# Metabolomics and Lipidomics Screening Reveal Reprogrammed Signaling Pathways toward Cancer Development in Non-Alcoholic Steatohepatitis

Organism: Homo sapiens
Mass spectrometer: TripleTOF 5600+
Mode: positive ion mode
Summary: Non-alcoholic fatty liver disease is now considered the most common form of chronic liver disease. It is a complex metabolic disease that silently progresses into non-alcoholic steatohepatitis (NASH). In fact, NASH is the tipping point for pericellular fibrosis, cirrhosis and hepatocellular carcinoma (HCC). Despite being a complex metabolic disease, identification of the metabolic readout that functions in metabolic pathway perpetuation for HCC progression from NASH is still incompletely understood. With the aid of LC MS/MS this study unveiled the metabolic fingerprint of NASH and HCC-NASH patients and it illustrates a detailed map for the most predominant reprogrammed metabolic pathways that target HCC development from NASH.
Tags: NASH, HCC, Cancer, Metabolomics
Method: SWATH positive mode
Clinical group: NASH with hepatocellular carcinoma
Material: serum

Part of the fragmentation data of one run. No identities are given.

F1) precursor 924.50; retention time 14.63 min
86.0946 0.186; 120.0787 0.565; 136.0739 0.459; 147.0745 0.288; 248.1225 0.334; 270.1441 0.198; 288.1553 0.199; 398.2032 0.232; 416.2119 1.000; 416.3125 0.388; 417.2123 0.236; 544.2753 0.140; 556.2797 0.174; 645.3265 0.150; 684.3309 0.233; 702.3383 0.452; 815.4289 0.186; 886.4666 0.142; 904.0620 0.141; 906.2299 0.175; 912.1799 0.159; 912.6208 0.138; 913.3463 0.135; 914.7571 0.141; 915.4992 0.157; 917.4389 0.182; 919.5266 0.153; 919.7062 0.169; 920.4454 0.153; 921.2090 0.170; 921.5452 0.223; 921.9017 0.185; 922.1092 0.257; 922.3445 0.144; 922.5845 0.173

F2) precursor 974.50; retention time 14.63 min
120.0805 0.430; 130.0510 0.119; 136.0767 0.306; 147.0771 0.234; 248.1248 0.317; 270.1454 0.158; 288.1552 0.212; 398.2040 0.225; 416.2157 1.000; 417.2167 0.215; 455.2305 0.129; 556.2708 0.203; 628.3187 0.119; 645.3236 0.149; 684.3401 0.220; 702.3434 0.469; 703.3338 0.179; 815.4255 0.186; 944.4728 0.141; 953.8090 0.121; 961.0099 0.119; 966.1002 0.137; 966.2392 0.165; 968.3583 0.137; 968.4489 0.127; 968.6803 0.135; 969.5210 0.140; 970.4739 0.173; 970.8007 0.142; 970.9573 0.143; 971.1290 0.280; 971.3671 0.140; 972.2416 0.127

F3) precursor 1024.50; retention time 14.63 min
120.0796 0.301; 136.0745 0.197; 147.0764 0.188; 248.1252 0.315; 270.1472 0.116; 288.1574 0.268; 398.1968 0.208; 416.2171 1.000; 416.3200 0.116; 417.2161 0.231; 544.2736 0.141; 556.2686 0.203; 645.3271 0.131; 684.3296 0.136; 702.3445 0.507; 703.3512 0.193; 816.4120 0.149; 945.5008 0.118; 1007.4537 0.124; 1008.2277 0.112; 1010.2393 0.108; 1014.7773 0.131; 1017.1339 0.107; 1018.1104 0.142; 1020.6215 0.162; 1022.8997 0.123

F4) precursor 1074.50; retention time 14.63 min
120.0815 0.189; 136.0733 0.143; 147.0745 0.167; 248.1243 0.265; 270.1459 0.138; 288.1545 0.322; 398.2061 0.227; 416.2156 1.000; 416.3166 0.175; 417.2174 0.219; 556.2677 0.155; 645.3200 0.217; 684.3333 0.154; 702.3367 0.466; 703.3502 0.181; 815.4091 0.219; 816.4147 0.147; 944.4788 0.153; 1055.7581 0.168; 1063.0111 0.153; 1063.3907 0.162; 1065.2246 0.189; 1065.4736 0.249

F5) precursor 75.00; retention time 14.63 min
51.0213 0.105; 53.0033 0.150; 53.0389 0.092; 56.0494 0.080; 57.0362 0.046; 58.0407 0.031; 59.0495 1.000; 60.0551 0.042; 60.0799 0.031; 61.0340 0.099; 69.0453 0.127; 70.0657 0.044; 72.0836 0.034

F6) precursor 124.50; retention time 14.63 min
53.0390 0.075; 55.0540 0.094; 58.0629 0.406; 59.0473 0.346; 59.0708 0.146; 61.0288 0.099; 62.9314 0.069; 65.0380 0.242; 67.0475 0.071; 69.0658 0.085; 70.0621 0.080; 71.0510 0.060; 72.0805 0.227; 73.0645 0.283; 77.0355 0.180; 78.0398 0.139; 79.0539 0.077; 84.0773 0.065; 91.0489 0.075; 93.0627 0.151; 100.0779 0.142; 103.0519 0.072; 103.9527 0.072; 106.0704 0.122; 107.0663 0.098; 108.0806 0.115; 109.0108 0.124; 109.0774 0.082; 110.0456 0.066; 114.0862 0.143; 118.0835 1.000; 119.0861 0.086; 121.0287 0.173; 121.0640 0.148; 121.0939 0.069; 122.0920 0.312

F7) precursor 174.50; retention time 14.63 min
65.0357 0.406; 73.0635 0.442; 77.0377 0.275; 84.9580 0.377; 89.0602 0.257; 93.0595 0.460; 102.0907 0.497; 105.0692 0.419; 107.0474 0.226; 109.1013 0.227; 114.8908 0.205; 115.0495 0.233; 116.0593 0.220; 118.0605 0.206; 123.1161 0.257; 132.0789 0.376; 133.0247 0.314; 133.0629 0.330; 135.0446 0.649; 135.1002 0.824; 143.0777 0.292; 149.0202 1.000; 149.1131 0.250; 150.0251 0.267; 151.1069 0.300; 153.0884 0.302; 155.1052 0.306; 157.0877 0.633; 158.1526 0.893; 162.1131 0.381; 163.0363 0.452; 163.1189 0.453; 169.0780 0.495; 170.0942 0.231; 171.1475 0.303; 172.1030 0.410

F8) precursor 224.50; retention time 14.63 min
55.0535 0.124; 57.0695 0.120; 67.0534 0.137; 69.0684 0.155; 73.0643 0.159; 79.0523 0.132; 81.0681 0.212; 91.0533 0.191; 95.0845 0.131; 121.0606 0.138; 121.0993 0.153; 129.0682 0.275; 133.0965 0.166; 135.1185 0.124; 141.0025 0.204; 145.1004 0.247; 147.1161 0.193; 149.0225 0.694; 158.0287 0.129; 159.0670 0.347; 165.0595 0.173; 173.0788 0.165; 175.1145 0.122; 175.1471 0.282; 177.1291 0.179; 193.1037 0.129; 201.1348 0.131; 204.1752 0.127; 205.1580 1.000; 206.1622 0.174; 207.1663 0.140; 209.1544 0.235; 213.1295 0.116; 217.1089 0.178; 219.1733 0.261; 220.1850 0.490

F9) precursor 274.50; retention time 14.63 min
121.0293 0.036; 149.0237 1.000; 150.0267 0.146; 205.0871 0.048; 254.2478 0.032; 256.3016 0.106; 270.2826 0.031; 271.2434 0.030

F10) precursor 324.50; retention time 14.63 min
67.0540 0.051; 69.0694 0.038; 81.0696 0.048; 95.0863 0.058; 109.1003 0.057; 112.8988 0.045; 113.0611 0.156; 113.0981 0.042; 121.1035 0.050; 123.1176 0.039; 133.0999 0.062; 145.0976 0.037; 149.1342 0.052; 165.1635 0.037; 197.1338 0.040; 243.2101 0.037; 249.1840 0.072; 261.2208 0.090; 265.1922 0.043; 267.1943 0.052; 277.2200 0.046; 279.2331 1.000; 280.2333 0.223; 285.2027 0.052; 293.2094 0.050; 295.2332 0.094; 296.2440 0.044; 297.2462 0.213; 298.2549 0.047; 309.2394 0.051; 312.3255 0.042; 314.2763 0.047; 314.3428 0.230; 315.2716 0.055; 315.3480 0.043; 320.2929 0.040

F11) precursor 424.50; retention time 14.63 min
69.0322 0.078; 76.0384 0.064; 93.0691 0.078; 105.0685 1.000; 106.0712 0.080; 111.0424 0.036; 119.0496 0.054; 121.0641 0.821; 122.0671 0.121; 129.0542 0.145; 147.0645 0.175; 213.1635 0.051; 229.1983 0.036; 267.1232 0.317; 268.1254 0.062; 281.1031 0.069; 323.2768 0.198; 324.2785 0.063; 341.2855 0.157; 342.2874 0.048; 369.1708 0.069; 387.1794 0.888; 388.1849 0.417; 389.1875 0.078; 403.2519 0.030; 404.2059 0.086; 409.1635 0.811; 410.1656 0.368; 414.3017 0.192; 415.3081 0.044; 416.3169 0.698; 417.3224 0.261

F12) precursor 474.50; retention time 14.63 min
133.0929 0.114; 147.0657 0.169; 271.2392 0.371; 289.2516 0.121; 339.2690 0.158; 341.0207 0.563; 341.2852 0.155; 342.0195 0.237; 343.0146 0.139; 369.1245 0.169; 414.3002 0.673; 415.3047 0.274; 416.3118 0.646; 417.3130 0.229; 425.1346 0.106; 429.0898 0.456; 430.0872 0.145; 432.3026 0.168; 438.3044 0.115; 445.1191 0.461; 446.1200 0.270; 447.1084 0.124; 450.3244 0.222; 451.3373 0.117; 453.2162 0.148; 454.2698 1.000; 455.2688 0.282; 456.2700 0.204; 456.3127 0.157; 459.2741 0.133; 460.1858 0.117; 465.2870 0.146; 466.2976 0.166; 468.3569 0.118; 469.2141 0.126; 472.3002 0.405

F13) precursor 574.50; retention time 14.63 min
174.8855 0.318; 180.1015 0.862; 181.1040 0.115; 303.1690 1.000; 304.1743 0.244; 305.1865 0.257; 446.1760 0.134; 454.2719 0.223; 455.2783 0.091; 470.2629 0.324; 528.1725 0.131; 544.3177 0.098; 546.1835 0.211; 553.2084 0.087; 555.3692 0.100; 557.2115 0.103; 558.4221 0.297; 559.2029 0.226; 559.3306 0.094; 559.4167 0.107; 560.2203 0.094; 562.3172 0.116; 564.3647 0.100; 565.3438 0.120; 567.2907 0.136; 568.3417 0.095; 569.2078 0.101; 569.3170 0.127; 571.2159 0.163; 571.3102 0.114; 572.3969 0.101

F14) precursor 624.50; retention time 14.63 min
196.8695 0.206; 212.8429 0.217; 221.0864 0.179; 299.1375 0.414; 313.1568 0.185; 329.1236 0.325; 331.1407 0.262; 341.1237 0.432; 343.1417 0.271; 355.0722 0.579; 356.0746 0.189; 601.2988 0.262; 602.1572 0.667; 603.2351 0.194; 606.2957 0.354; 609.3073 0.190; 610.1921 1.000; 611.1898 0.294; 611.2430 0.757; 612.1776 0.510; 612.2504 0.213; 613.1748 0.196; 613.3257 0.271; 614.1860 0.219; 615.2122 0.242; 615.2964 0.202; 615.4341 0.219; 616.1823 0.236; 617.2585 0.751; 617.3310 0.593; 617.4439 0.179; 618.2552 0.248; 618.3474 0.214; 619.3654 0.318; 619.4798 0.231; 620.2703 0.180

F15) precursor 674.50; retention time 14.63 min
285.1906 0.291; 302.2155 0.541; 341.0231 0.257; 355.0724 0.254; 409.1642 0.394; 425.1379 0.495; 426.1402 0.209; 429.0932 0.404; 430.0950 0.178; 651.3514 1.000; 652.3675 0.382; 653.2730 0.210; 654.1448 0.191; 655.2123 0.230; 657.2911 0.798; 657.3634 0.296; 658.3080 0.422; 658.3859 0.211; 659.2705 0.402; 659.3676 0.250; 662.3169 0.192; 663.3575 0.211; 665.3291 0.222; 666.3486 0.249; 666.4256 0.203; 667.3666 0.193; 668.3445 0.250; 669.2039 0.213; 669.3929 0.231; 670.3030 0.193; 671.2808 0.214; 672.2529 0.194

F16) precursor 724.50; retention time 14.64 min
409.1606 1.000; 410.1678 0.269; 416.2230 0.135; 425.1360 0.926; 426.1377 0.167; 497.1070 0.147; 701.1743 0.293; 701.4050 0.162; 702.0919 0.163; 702.1875 0.129; 702.3102 0.104; 703.3491 0.202; 703.4109 0.103; 704.0801 0.117; 704.2318 0.137; 704.3268 0.163; 705.3178 0.123; 706.3494 0.155; 707.3518 0.149; 708.4388 0.163; 709.4644 0.190; 710.3534 0.104; 711.2080 0.130; 711.4189 0.195; 712.3757 0.092; 714.2852 0.117; 716.1968 0.395; 716.4115 0.144; 717.2147 0.223; 718.2016 0.244; 719.1655 0.091; 719.2761 0.178; 719.3586 0.157; 720.2383 0.197; 720.3127 0.144; 721.3478 0.106

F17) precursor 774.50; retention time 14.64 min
120.0807 0.092; 129.1025 0.035; 136.0765 0.045; 159.0939 0.038; 387.1790 0.242; 388.1844 0.062; 404.2078 0.109; 409.1632 1.000; 410.1646 0.290; 411.1606 0.051; 416.2156 0.052; 425.1376 0.115; 685.3165 0.037; 719.4206 0.037; 747.2023 0.043; 751.3884 0.041; 754.3985 0.039; 755.2482 0.042; 755.5898 0.050; 757.3734 0.034; 759.0253 0.043; 759.1937 0.041; 759.2465 0.036; 760.0446 0.057; 760.2274 0.055; 762.0408 0.046; 762.2569 0.043; 763.1657 0.037; 764.0058 0.043; 764.3788 0.034; 765.2163 0.043; 768.4553 0.054; 769.4635 0.041; 771.4325 0.065; 772.0793 0.043

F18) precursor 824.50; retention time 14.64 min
425.1350 1.000; 426.1391 0.345; 427.1370 0.155; 812.3127 0.033

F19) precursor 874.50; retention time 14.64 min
86.0954 0.286; 120.0795 0.843; 129.1019 0.294; 136.0750 0.631; 248.1228 0.549; 398.1943 0.400; 409.1664 0.272; 416.2161 1.000; 416.3135 0.409; 425.1315 0.712; 556.2697 0.463; 684.3384 0.359; 702.3382 0.586; 798.4171 0.285; 851.4290 0.498; 851.7475 0.269; 853.4034 0.341; 854.4123 0.260; 855.4780 0.313; 855.7439 0.348; 859.4633 0.393; 859.6853 0.307; 866.9221 0.263; 867.6586 0.325; 870.8608 0.255; 872.9859 0.291

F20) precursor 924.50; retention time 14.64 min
86.0972 0.132; 120.0804 0.560; 130.0489 0.128; 136.0747 0.396; 147.0756 0.357; 248.1218 0.367; 270.1431 0.159; 288.1550 0.251; 398.2013 0.315; 399.2054 0.130; 416.2146 1.000; 416.3121 0.340; 417.2188 0.296; 544.2746 0.152; 556.2672 0.185; 645.3221 0.153; 684.3254 0.202; 702.3316 0.489; 703.3483 0.179; 815.4310 0.189; 816.4208 0.210; 899.4471 0.137; 912.9225 0.167; 913.1271 0.164; 913.2920 0.156; 914.5847 0.146; 915.4937 0.208; 917.8718 0.149; 918.4587 0.164; 919.4993 0.131; 919.7888 0.285; 921.3749 0.131; 921.6365 0.157

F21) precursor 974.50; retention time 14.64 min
120.0795 0.399; 136.0748 0.268; 147.0752 0.239; 248.1231 0.402; 270.1446 0.162; 288.1528 0.239; 398.2031 0.296; 416.2135 1.000; 416.3217 0.132; 417.2163 0.334; 544.2672 0.218; 556.2744 0.205; 574.2823 0.165; 645.3229 0.157; 684.3342 0.284; 702.3416 0.581; 703.3458 0.291; 815.4297 0.288; 816.4145 0.180; 952.7650 0.156; 963.5570 0.142; 966.1668 0.129; 966.4615 0.212; 968.8132 0.164; 969.5289 0.152; 970.3669 0.129; 970.5628 0.208; 970.9089 0.138; 971.8488 0.132; 972.0707 0.150; 972.9359 0.141

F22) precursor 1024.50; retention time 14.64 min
120.0788 0.325; 136.0755 0.238; 147.0751 0.225; 248.1242 0.362; 270.1419 0.181; 288.1539 0.280; 398.2001 0.222; 416.2125 1.000; 416.3114 0.117; 417.2175 0.240; 544.2756 0.153; 556.2745 0.168; 574.2846 0.112; 645.3191 0.167; 684.3217 0.193; 702.3336 0.567; 703.3414 0.197; 815.4174 0.157; 816.4260 0.155; 1001.4997 0.121; 1002.0637 0.112; 1006.4695 0.139; 1007.5021 0.126; 1008.1146 0.117; 1008.7079 0.110; 1009.4387 0.128

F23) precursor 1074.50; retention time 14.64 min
120.0789 0.195; 136.0740 0.136; 147.0749 0.204; 248.1204 0.257; 288.1521 0.237; 398.1999 0.219; 416.2122 1.000; 416.3209 0.127; 417.2127 0.257; 556.2709 0.143; 574.2711 0.137; 645.3094 0.154; 684.3227 0.122; 702.3434 0.453; 703.3404 0.223; 815.4272 0.163; 944.4630 0.164; 1051.0745 0.119; 1055.9042 0.155; 1058.3434 0.119; 1060.9127 0.119; 1063.2301 0.147; 1063.5417 0.172; 1065.9724 0.129; 1066.5845 0.140; 1072.9501 0.120

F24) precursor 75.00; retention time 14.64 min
51.0195 0.043; 53.0026 0.121; 53.0376 0.088; 56.9661 0.034; 58.0322 0.071; 58.0617 0.070; 59.0497 1.000; 60.0402 0.053; 60.0817 0.059; 61.0292 0.195; 69.0458 0.207

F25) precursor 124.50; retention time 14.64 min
55.0537 0.078; 58.0267 0.088; 58.0652 0.537; 59.0486 0.456; 59.0730 0.129; 60.0429 0.065; 61.0294 0.071; 61.0652 0.071; 65.0384 0.189; 66.0399 0.061; 67.0513 0.074; 69.0700 0.050; 72.0825 0.212; 72.9353 0.051; 73.0655 0.304; 77.0387 0.166; 79.0522 0.101; 80.0229 0.081; 85.0417 0.105; 91.0546 0.116; 93.0586 0.058; 95.0603 0.117; 104.0569 0.107; 106.0628 0.062; 107.0768 0.133; 108.0825 0.087; 109.0081 0.151; 114.0909 0.064; 117.1018 0.166; 118.0858 1.000; 119.0891 0.131; 120.0768 0.115; 121.0280 0.359; 122.0337 0.050; 122.0611 0.066; 122.0942 0.143

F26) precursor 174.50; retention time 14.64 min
57.0702 0.141; 65.0395 0.156; 67.0538 0.142; 73.0655 0.148; 77.0400 0.134; 84.9596 0.179; 91.0535 0.159; 93.0601 0.247; 102.0932 0.266; 105.0710 0.171; 107.0478 0.186; 117.0570 0.247; 121.1024 0.160; 125.9876 0.148; 130.0647 0.141; 131.0890 0.174; 133.0659 0.471; 135.0471 0.210; 135.1150 0.152; 143.0798 0.223; 147.0710 0.151; 149.0249 0.490; 151.1168 0.136; 152.0641 0.162; 152.1436 0.221; 153.0844 0.153; 156.0816 0.190; 157.0814 0.218; 158.0932 0.296; 158.1535 1.000; 162.1148 0.291; 163.0387 0.203; 163.1379 0.211; 169.0932 0.135; 171.1428 0.208; 172.1692 0.418

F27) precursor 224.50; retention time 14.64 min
55.0547 0.260; 57.0700 0.176; 67.0545 0.217; 69.0695 0.195; 73.0658 0.142; 77.0394 0.366; 79.0550 0.192; 81.0699 0.387; 91.0547 0.459; 93.0716 0.275; 95.0848 0.425; 105.0699 0.161; 107.0854 0.146; 109.1020 0.153; 111.1163 0.170; 115.0567 0.152; 117.0725 0.148; 121.1032 0.183; 128.0617 0.171; 129.0696 0.200; 141.0010 0.146; 145.0665 0.153; 145.1044 0.165; 149.0246 0.626; 159.0674 0.364; 165.0596 0.270; 175.1481 0.194; 177.1288 0.274; 205.1593 1.000; 206.1646 0.204; 211.1168 0.156; 211.1704 0.256; 214.0892 0.186; 217.1064 0.159; 219.1795 0.181; 220.1836 0.449

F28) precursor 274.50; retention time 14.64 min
57.0695 0.046; 95.0836 0.030; 121.0291 0.036; 147.1151 0.035; 149.0222 1.000; 150.0254 0.074; 201.0460 0.038; 205.0850 0.064; 227.1921 0.036; 256.2993 0.107; 271.2440 0.066

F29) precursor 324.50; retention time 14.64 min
67.0520 0.054; 69.0674 0.069; 81.0686 0.092; 85.0268 0.057; 95.0839 0.118; 107.0850 0.057; 109.0978 0.082; 112.8930 0.054; 113.0579 0.187; 121.1002 0.057; 133.0978 0.110; 135.0728 0.048; 135.1159 0.054; 149.1315 0.058; 153.1243 0.058; 211.0998 0.071; 249.1626 0.056; 261.2211 0.069; 275.2038 0.068; 277.2108 0.086; 278.2039 0.049; 279.2295 1.000; 280.2296 0.228; 281.2153 0.051; 297.2454 0.109; 300.3190 0.064; 301.1880 0.047; 309.1966 0.077; 310.1404 0.048; 311.2081 0.080; 312.2701 0.053; 313.2482 0.085; 314.3407 0.313; 315.3402 0.071; 316.3389 0.053; 318.3050 0.054

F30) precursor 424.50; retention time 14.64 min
69.0322 0.056; 76.0382 0.051; 93.0689 0.059; 105.0683 1.000; 106.0711 0.059; 111.0425 0.034; 119.0478 0.042; 121.0636 0.629; 122.0670 0.081; 129.0540 0.117; 135.1153 0.032; 147.0645 0.157; 213.1632 0.035; 267.1221 0.302; 268.1258 0.061; 281.1017 0.073; 323.2736 0.205; 324.2751 0.056; 341.2836 0.142; 342.2844 0.039; 369.1663 0.049; 387.1791 0.833; 388.1838 0.420; 389.1839 0.094; 404.2039 0.084; 409.1620 0.654; 410.1650 0.228; 411.1691 0.040; 414.2990 0.131; 415.3043 0.035; 416.3133 0.645; 417.3201 0.234; 418.3241 0.055

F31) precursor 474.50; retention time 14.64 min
147.0663 0.189; 207.0276 0.155; 221.0865 0.256; 271.2413 0.404; 339.2726 0.224; 341.0213 0.664; 341.2873 0.153; 342.0183 0.187; 343.0154 0.233; 369.1199 0.141; 414.2989 0.816; 415.3053 0.419; 416.3153 0.819; 417.3267 0.239; 429.0846 0.523; 430.0856 0.252; 431.0919 0.166; 432.3103 0.157; 438.3043 0.134; 445.1240 0.537; 446.1252 0.320; 448.1210 0.131; 450.2177 0.214; 450.3172 0.209; 453.2478 0.131; 454.2691 1.000; 455.2734 0.500; 456.2727 0.224; 457.1937 0.211; 460.1864 0.147; 463.1659 0.137; 463.2361 0.172; 465.2812 0.227; 466.2971 0.370; 469.2149 0.154; 472.3028 0.578

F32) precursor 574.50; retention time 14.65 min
158.9103 0.104; 174.8849 0.381; 180.1009 1.000; 181.1032 0.146; 303.1693 0.929; 304.1736 0.191; 305.1816 0.347; 306.1863 0.083; 425.1385 0.098; 446.1710 0.139; 454.2713 0.206; 470.2655 0.221; 471.2679 0.124; 504.1823 0.094; 528.1750 0.164; 541.3906 0.212; 546.1815 0.193; 551.2841 0.108; 552.2208 0.112; 553.2313 0.165; 555.2737 0.093; 556.3135 0.158; 558.4256 0.251; 559.2117 0.169; 559.4239 0.162; 560.3187 0.106; 561.3310 0.103; 563.3286 0.083; 566.3143 0.083; 569.3166 0.157; 571.2201 0.137; 571.2863 0.110

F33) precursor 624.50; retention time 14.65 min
196.8696 0.179; 212.8453 0.258; 221.0829 0.254; 281.0482 0.195; 299.1390 0.297; 313.1548 0.179; 329.1243 0.512; 331.1385 0.331; 341.1276 0.378; 343.1439 0.345; 355.0692 0.798; 356.0720 0.187; 571.2559 0.340; 584.1471 0.177; 601.3140 0.233; 602.1505 0.892; 603.1636 0.344; 605.2971 0.212; 606.2878 0.566; 607.3060 0.244; 610.1823 0.986; 611.1866 0.680; 611.2505 0.497; 612.1846 0.662; 612.2518 0.219; 613.1711 0.337; 614.1864 0.203; 615.3354 0.262; 615.4358 0.272; 616.3328 0.213; 617.2538 1.000; 617.3317 0.611; 618.2641 0.327; 618.3336 0.284; 619.2484 0.193; 619.3600 0.209

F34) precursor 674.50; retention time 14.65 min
302.2141 0.459; 341.0167 0.182; 355.0740 0.244; 409.1687 0.390; 425.1431 0.349; 429.0945 0.302; 431.0905 0.196; 497.3940 0.175; 528.1859 0.235; 529.1976 0.216; 651.2913 0.180; 651.3531 0.875; 652.3603 0.423; 653.2426 0.181; 653.3622 0.442; 655.2801 0.322; 656.3527 0.220; 656.4812 0.280; 657.2870 1.000; 658.2606 0.221; 658.3201 0.424; 659.3049 0.384; 660.4121 0.222; 661.2986 0.293; 661.3851 0.343; 662.2646 0.233; 665.3127 0.242; 666.3276 0.384; 669.2712 0.284; 671.2629 0.265; 671.3812 0.244; 672.2839 0.184; 672.3699 0.213

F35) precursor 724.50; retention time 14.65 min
409.1649 1.000; 410.1740 0.151; 425.1377 0.459; 426.1434 0.185; 427.1455 0.223; 628.1486 0.170; 684.1533 0.185; 701.2042 0.483; 701.3868 0.147; 702.0720 0.196; 702.3412 0.335; 703.3419 0.303; 703.4237 0.163; 704.4578 0.229; 705.3453 0.280; 705.5513 0.130; 706.3852 0.131; 706.4508 0.123; 707.3267 0.148; 707.4581 0.179; 708.4186 0.156; 710.3961 0.163; 713.3111 0.124; 715.2360 0.131; 715.3798 0.288; 716.1700 0.280; 716.3958 0.173; 717.2149 0.415; 717.3299 0.125; 718.2151 0.249; 719.1689 0.266; 719.3124 0.157; 720.4395 0.149; 721.2949 0.157; 721.3828 0.124; 722.4474 0.150

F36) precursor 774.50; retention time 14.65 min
120.0778 0.082; 136.0774 0.052; 387.1810 0.256; 388.1877 0.049; 404.2062 0.109; 405.2115 0.074; 409.1620 1.000; 410.1656 0.309; 411.1682 0.041; 416.2025 0.053; 416.3165 0.043; 417.2072 0.035; 425.1355 0.192; 426.1403 0.046; 429.1035 0.041; 711.4089 0.049; 751.4102 0.038; 754.4150 0.040; 757.3732 0.038; 757.4659 0.042; 758.2173 0.076; 759.2330 0.051; 760.0373 0.055; 762.0523 0.074; 762.3932 0.036; 762.8608 0.038; 763.4041 0.045; 763.4855 0.051; 764.2166 0.042; 766.4992 0.046; 768.8983 0.038; 769.4474 0.036; 769.4946 0.038; 770.4125 0.051; 772.4880 0.051

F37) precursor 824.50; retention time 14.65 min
120.0783 0.077; 136.0741 0.061; 416.2115 0.083; 425.1357 1.000; 426.1385 0.316; 427.1390 0.134; 702.3472 0.041; 811.3245 0.037; 812.2990 0.034; 815.4249 0.039; 816.4164 0.035

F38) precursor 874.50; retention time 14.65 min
86.0973 0.267; 120.0805 0.658; 130.0493 0.172; 136.0756 0.563; 147.0762 0.233; 159.0918 0.182; 230.1148 0.176; 248.1258 0.379; 288.1566 0.167; 398.1990 0.260; 416.2132 1.000; 416.3153 0.425; 417.2203 0.237; 425.1393 0.186; 544.2763 0.191; 645.3256 0.240; 684.3401 0.409; 702.3521 0.281; 703.3538 0.233; 797.4178 0.187; 815.4236 0.166; 853.0025 0.169; 856.5354 0.235; 862.8841 0.228; 863.5544 0.188; 864.4527 0.247; 867.4931 0.165; 867.6375 0.247; 869.0920 0.177; 869.4594 0.190; 869.6706 0.260

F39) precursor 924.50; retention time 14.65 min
120.0808 0.591; 130.0485 0.184; 136.0757 0.400; 147.0751 0.246; 248.1269 0.343; 270.1458 0.200; 288.1589 0.245; 398.1964 0.330; 416.2151 1.000; 416.3216 0.283; 417.2198 0.335; 544.2706 0.174; 574.2851 0.171; 645.3149 0.173; 684.3365 0.178; 702.3478 0.576; 703.3475 0.197; 815.4410 0.263; 816.4046 0.172; 879.4061 0.183; 897.4621 0.253; 909.1141 0.176; 911.4261 0.191; 913.0862 0.240; 914.5112 0.171; 915.4559 0.181; 917.4030 0.176; 917.5137 0.196; 918.7866 0.196; 919.9287 0.245; 921.1463 0.187; 921.5344 0.187; 921.8587 0.231; 922.0394 0.330; 922.5189 0.182; 922.6464 0.172

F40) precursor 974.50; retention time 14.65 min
86.0954 0.167; 120.0800 0.477; 130.0472 0.162; 136.0739 0.419; 147.0744 0.291; 248.1237 0.350; 270.1395 0.184; 288.1536 0.242; 398.1967 0.338; 416.2127 1.000; 416.3204 0.149; 417.2154 0.238; 544.2667 0.142; 556.2703 0.295; 574.2728 0.146; 645.3188 0.166; 684.3265 0.199; 702.3339 0.679; 703.3492 0.271; 944.4827 0.158; 950.9259 0.175; 951.1926 0.144; 954.5084 0.161; 955.3238 0.148; 965.5612 0.173; 966.4274 0.220; 967.7227 0.176; 970.5183 0.173; 970.9413 0.187; 971.0579 0.146; 972.3062 0.150; 972.5149 0.156; 972.9725 0.153
